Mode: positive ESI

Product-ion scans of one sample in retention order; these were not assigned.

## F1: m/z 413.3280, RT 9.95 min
# mz I(rel)
72.0467 4
83.0507 11
116.0591 35
119.0016 7
123.0495 5
133.0236 4
184.9827 4
376.3167 4
377.3107 4
413.3290 100

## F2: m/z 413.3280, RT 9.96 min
# mz I(rel)
83.0504 6
93.0758 4
95.0832 6
95.0937 5
99.0679 6
105.0343 6
111.0914 8
113.0853 12
116.0567 24
172.1157 7
183.1243 8
232.1339 5
252.0795 9
258.0802 6
271.1250 8
274.1272 6
282.1197 6
413.3302 100

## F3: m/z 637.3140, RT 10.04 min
# mz I(rel)
82.0759 4
119.0911 5
141.0733 20
147.1194 23
254.9876 8
264.2724 9
337.0278 100
339.0275 6
351.2959 5
383.7973 5
393.0926 11
413.0581 5
469.1267 14
525.1845 28
526.1987 12
536.7759 5
581.2457 28
596.7230 4

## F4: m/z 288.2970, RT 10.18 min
# mz I(rel)
68.0538 9
70.0679 11
71.0686 7
84.0781 5
85.1057 12
88.0786 100
93.0892 28
106.0906 11
107.0703 10
139.9587 7
146.0729 6
149.0782 18
157.9650 9
205.1134 8
220.1307 6
263.1170 12
270.2786 20
270.3001 11

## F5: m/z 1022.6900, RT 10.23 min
# mz I(rel)
86.0997 35
199.1846 41
201.1275 33
227.1802 83
229.1232 23
311.2013 19
328.1942 52
338.2388 100
342.2097 45
356.2494 83
360.2123 18
441.2798 74
441.3346 22
451.3173 39
469.3332 50
554.3535 20
582.4175 27
685.4599 17

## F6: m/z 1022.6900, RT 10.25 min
# mz I(rel)
86.1000 31
199.1861 37
201.1301 60
227.1783 89
243.1430 24
245.1968 27
328.1938 55
338.2388 69
342.2081 41
356.2518 88
357.2579 25
395.2753 30
396.2562 29
441.2812 63
451.3278 61
469.3336 100
582.4172 56
685.4607 31

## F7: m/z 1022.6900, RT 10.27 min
# mz I(rel)
86.1001 26
199.1831 36
201.1290 70
227.1822 96
229.1242 24
245.1957 32
297.1924 23
328.2003 45
329.2044 30
338.2372 100
356.2456 81
423.2708 33
441.2788 60
451.3240 60
469.3372 60
554.3620 25
663.4777 26
686.4637 26

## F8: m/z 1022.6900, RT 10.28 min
# mz I(rel)
86.1020 34
199.1916 35
227.1815 47
229.1265 71
296.2005 29
311.2514 27
326.2685 23
328.1964 63
338.2380 100
342.2089 27
356.2503 40
395.2680 33
441.2719 95
451.3264 24
469.3379 81
526.3720 29
582.4137 25
685.4651 47

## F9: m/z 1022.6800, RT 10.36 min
# mz I(rel)
86.0993 36
199.1847 55
201.1294 39
227.1816 89
229.1230 56
243.1416 18
245.1918 26
320.2266 16
328.1923 53
338.2381 100
342.2082 43
356.2480 99
441.2791 69
451.3225 38
469.3400 66
564.4083 19
582.4200 37
685.4566 26

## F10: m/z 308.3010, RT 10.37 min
# mz I(rel)
67.0552 8
72.0478 100
79.0601 12
81.0741 28
82.0771 6
83.0891 9
87.0752 13
93.0706 8
95.0830 7
95.0909 22
100.0773 15
109.1043 11
111.0837 11
114.0948 17
121.1071 7
123.0851 8
154.1214 10
227.0437 6

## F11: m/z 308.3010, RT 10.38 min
# mz I(rel)
72.0473 100
72.1029 8
79.0549 7
81.0729 29
91.0595 26
92.0678 6
95.0887 47
98.0966 9
100.0806 12
109.1055 17
114.0967 13
129.1126 9
132.0495 6
143.1288 9
170.0892 7
177.1238 5
225.0900 6
235.0923 7

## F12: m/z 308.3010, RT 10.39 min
# mz I(rel)
67.0563 11
72.0484 100
73.0457 8
77.0436 8
79.0562 15
81.0713 11
91.0659 13
93.0739 10
95.0550 10
95.0876 53
96.0922 16
97.1049 10
100.0798 15
114.0940 22
119.0826 10
145.9694 9
209.8825 22
212.0156 13
